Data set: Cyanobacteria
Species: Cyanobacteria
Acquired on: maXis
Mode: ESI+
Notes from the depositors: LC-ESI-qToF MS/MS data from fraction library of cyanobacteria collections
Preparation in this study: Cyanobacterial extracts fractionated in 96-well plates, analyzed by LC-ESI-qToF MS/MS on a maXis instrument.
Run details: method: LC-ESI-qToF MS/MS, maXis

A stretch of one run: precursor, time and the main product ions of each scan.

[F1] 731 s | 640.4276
(569.598,1.00) (159.043,0.59) (439.091,0.54) (606.679,0.50) (570.593,0.46) (638.689,0.43) (402.139,0.42) (227.239,0.41) (571.604,0.41) (353.069,0.39) (108.134,0.38) (152.048,0.35) (198.077,0.34) (494.823,0.34)

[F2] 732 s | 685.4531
(683.774,1.00) (227.067,0.22) (431.124,0.08) (682.820,0.07) (191.161,0.07) (107.123,0.07) (176.135,0.07) (600.659,0.07) (683.697,0.07) (214.190,0.06) (222.233,0.06) (375.324,0.06) (605.294,0.06) (438.705,0.06)

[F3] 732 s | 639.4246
(108.135,1.00) (569.597,0.75) (227.060,0.68) (637.727,0.65) (363.099,0.59) (505.367,0.52) (266.092,0.51) (407.314,0.50) (593.659,0.50) (351.404,0.48) (431.127,0.47) (623.005,0.47) (393.413,0.45) (636.202,0.45)

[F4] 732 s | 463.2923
(227.061,1.00) (393.409,0.66) (159.041,0.45) (461.393,0.37) (189.182,0.32) (394.400,0.32) (289.253,0.28) (415.454,0.27) (295.260,0.27) (347.879,0.27) (461.540,0.27) (151.142,0.25) (460.454,0.25) (337.330,0.25)

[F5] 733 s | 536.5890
(266.029,1.00) (172.158,0.74) (493.398,0.50) (281.114,0.50) (459.057,0.48) (453.890,0.48) (533.698,0.45) (290.101,0.40) (521.042,0.39) (534.399,0.39) (494.395,0.39) (534.713,0.39) (534.956,0.35) (256.322,0.34)

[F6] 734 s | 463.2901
(227.006,1.00) (159.004,0.67) (393.304,0.64) (461.273,0.52) (398.966,0.45) (331.258,0.42) (460.748,0.40) (431.028,0.40) (461.425,0.40) (273.160,0.38) (122.128,0.37) (373.299,0.36) (329.001,0.36) (358.285,0.35)

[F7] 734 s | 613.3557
(363.017,1.00) (244.000,0.98) (227.007,0.83) (610.821,0.83) (609.924,0.81) (611.690,0.81) (287.227,0.80) (237.134,0.78) (590.216,0.78) (492.658,0.76) (589.520,0.76) (349.266,0.75) (504.975,0.73) (299.031,0.69)

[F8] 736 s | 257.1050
(255.247,1.00) (187.106,0.79) (198.076,0.69) (195.933,0.64) (213.111,0.61) (188.219,0.53) (183.864,0.51) (239.266,0.44) (255.278,0.44) (169.065,0.43) (255.312,0.41)

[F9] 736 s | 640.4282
(570.615,1.00) (227.061,0.94) (637.728,0.75) (569.601,0.68) (108.138,0.63) (562.516,0.63) (162.141,0.58) (266.098,0.56) (571.629,0.56) (470.169,0.55) (553.595,0.55) (619.372,0.54) (599.781,0.52) (638.827,0.52)

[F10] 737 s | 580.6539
(536.842,1.00) (537.849,0.26) (578.895,0.11) (227.065,0.11) (431.120,0.10) (577.675,0.09) (310.150,0.07) (202.774,0.07) (543.111,0.07) (253.281,0.06) (511.552,0.06) (293.835,0.06) (578.617,0.06) (578.668,0.06)

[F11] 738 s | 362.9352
(227.064,1.00) (159.043,0.62) (361.327,0.11) (91.025,0.06) (360.412,0.06) (361.414,0.04) (229.070,0.04) (303.297,0.04) (295.087,0.04) (227.029,0.04) (305.310,0.04) (360.327,0.04) (160.050,0.03) (217.188,0.03)

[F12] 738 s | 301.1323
(233.095,1.00) (185.976,0.69) (187.053,0.69) (184.984,0.67) (299.263,0.67) (165.093,0.65) (299.307,0.54)

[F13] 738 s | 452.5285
(315.269,1.00) (450.688,0.91) (122.162,0.86) (439.800,0.86) (318.103,0.82) (217.209,0.77) (450.494,0.75) (421.806,0.73) (393.406,0.71) (322.175,0.70) (450.980,0.70) (385.393,0.68) (449.510,0.66) (279.230,0.64)

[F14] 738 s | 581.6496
(536.846,1.00) (537.855,0.45) (579.639,0.29) (312.085,0.20) (579.592,0.18) (350.392,0.14) (581.652,0.12) (492.797,0.12) (363.121,0.11) (578.916,0.11) (237.232,0.10) (227.063,0.09) (266.101,0.09) (301.009,0.09)

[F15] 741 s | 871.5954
(593.577,1.00) (592.569,0.63) (533.524,0.62) (594.582,0.32) (227.066,0.20) (534.530,0.17) (431.130,0.14) (595.590,0.10) (567.184,0.08) (499.162,0.08) (432.135,0.06) (159.043,0.06) (461.465,0.06) (867.950,0.06)

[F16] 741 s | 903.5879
(227.066,1.00) (363.107,0.31) (159.045,0.28) (431.133,0.26) (295.092,0.22) (635.207,0.22) (771.251,0.20) (499.148,0.17) (703.216,0.14) (266.093,0.14) (567.188,0.12) (494.823,0.12) (470.170,0.11) (900.065,0.11)

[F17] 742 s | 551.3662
(481.511,1.00) (482.515,0.40) (508.809,0.38) (549.608,0.35) (391.457,0.34) (131.066,0.32) (145.171,0.32) (523.692,0.32) (131.155,0.31) (540.851,0.31) (92.104,0.30) (171.199,0.30) (160.167,0.29) (157.063,0.28)

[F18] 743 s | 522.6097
(520.840,1.00) (520.586,0.51) (522.602,0.43) (459.169,0.35) (519.586,0.31)

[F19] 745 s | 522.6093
(520.842,1.00) (504.566,0.43) (389.042,0.39) (321.017,0.36) (331.004,0.35)

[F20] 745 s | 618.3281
(315.215,1.00) (577.576,0.86) (521.486,0.86) (333.233,0.58) (579.580,0.54) (578.579,0.47) (317.213,0.44) (523.487,0.42) (522.488,0.28) (335.235,0.20) (316.219,0.18) (580.578,0.14) (334.236,0.13) (318.221,0.11)

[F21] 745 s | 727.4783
(685.781,1.00) (686.789,0.30) (227.064,0.29) (657.702,0.29) (725.818,0.20) (253.006,0.19) (724.832,0.16) (201.083,0.16) (290.064,0.15) (184.973,0.15) (671.632,0.14) (526.082,0.14) (301.039,0.13) (686.708,0.13)

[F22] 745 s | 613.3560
(315.216,1.00) (577.576,0.54) (521.487,0.52) (333.234,0.38) (434.098,0.14) (562.535,0.13) (227.064,0.12) (610.967,0.11) (611.754,0.11) (609.975,0.11) (225.160,0.09) (267.300,0.09) (159.046,0.09) (575.682,0.08)

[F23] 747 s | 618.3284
(315.135,1.00) (521.353,0.60) (577.430,0.58) (317.134,0.34) (333.151,0.34) (579.429,0.23) (578.431,0.22) (522.355,0.20) (316.137,0.19) (523.353,0.19) (335.149,0.16) (580.435,0.09) (318.137,0.08) (524.360,0.07)

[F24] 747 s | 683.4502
(495.390,1.00) (227.003,0.97) (681.661,0.92) (159.000,0.77) (613.483,0.74) (243.183,0.70) (252.939,0.64) (388.932,0.55) (122.120,0.54) (273.256,0.54) (428.383,0.54) (431.020,0.54) (271.047,0.53) (365.347,0.53)

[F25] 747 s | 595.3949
(525.420,1.00) (363.024,0.95) (227.011,0.60) (526.417,0.51) (159.003,0.49) (593.518,0.47) (349.263,0.36) (243.186,0.35) (125.085,0.34) (320.944,0.33) (564.998,0.33) (266.030,0.32) (369.422,0.32) (459.997,0.32)

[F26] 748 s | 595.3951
(226.950,1.00) (525.289,0.66) (362.919,0.54) (550.585,0.50) (158.962,0.41) (217.104,0.41) (593.236,0.38) (195.097,0.37) (532.785,0.34) (558.575,0.33) (128.967,0.32) (547.326,0.32) (184.897,0.31) (463.876,0.30)

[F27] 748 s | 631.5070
(226.949,1.00) (362.924,0.68) (430.912,0.48) (431.914,0.29) (158.963,0.25) (563.484,0.17) (498.892,0.15) (474.309,0.14) (247.210,0.13) (430.985,0.12) (127.150,0.12) (528.938,0.11) (125.080,0.11) (629.443,0.11)

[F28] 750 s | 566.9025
(226.949,1.00) (362.922,0.64) (430.911,0.63) (158.963,0.40) (294.935,0.29) (364.928,0.12) (565.341,0.12) (120.093,0.10) (459.266,0.09) (476.381,0.09) (159.988,0.09) (357.792,0.09) (216.913,0.08) (265.963,0.08)

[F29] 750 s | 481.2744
(226.953,1.00) (265.956,0.91) (441.303,0.90) (479.535,0.51) (285.299,0.49) (478.264,0.47) (140.960,0.45) (478.773,0.44) (198.977,0.43) (414.280,0.43) (304.168,0.42) (256.257,0.41) (393.198,0.41) (478.234,0.41)

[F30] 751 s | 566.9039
(226.957,1.00) (362.934,0.94) (430.925,0.65) (294.945,0.29) (158.967,0.22) (363.941,0.14) (227.959,0.07) (431.926,0.06) (364.937,0.05) (498.913,0.05) (265.970,0.05) (566.900,0.04) (282.310,0.04) (90.980,0.04)

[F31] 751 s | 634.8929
(226.955,1.00) (362.934,0.92) (430.923,0.51) (158.967,0.42) (431.934,0.21) (570.336,0.16) (294.942,0.13) (558.565,0.12) (129.988,0.11) (569.336,0.11) (363.940,0.10) (631.504,0.09) (498.913,0.09) (227.963,0.08)

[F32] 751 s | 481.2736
(481.272,1.00) (441.298,0.13) (226.958,0.09) (479.541,0.09) (151.120,0.07) (283.187,0.07) (442.312,0.06) (448.286,0.06) (268.309,0.06) (351.215,0.06) (156.070,0.06) (428.423,0.05) (478.282,0.05) (439.147,0.05)

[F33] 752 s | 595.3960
(595.393,1.00) (226.956,0.30) (362.932,0.17) (158.967,0.14) (592.640,0.09) (593.605,0.09) (235.127,0.09) (459.912,0.09) (301.240,0.09) (173.085,0.08) (215.094,0.08) (494.572,0.08) (184.887,0.08) (282.320,0.08)
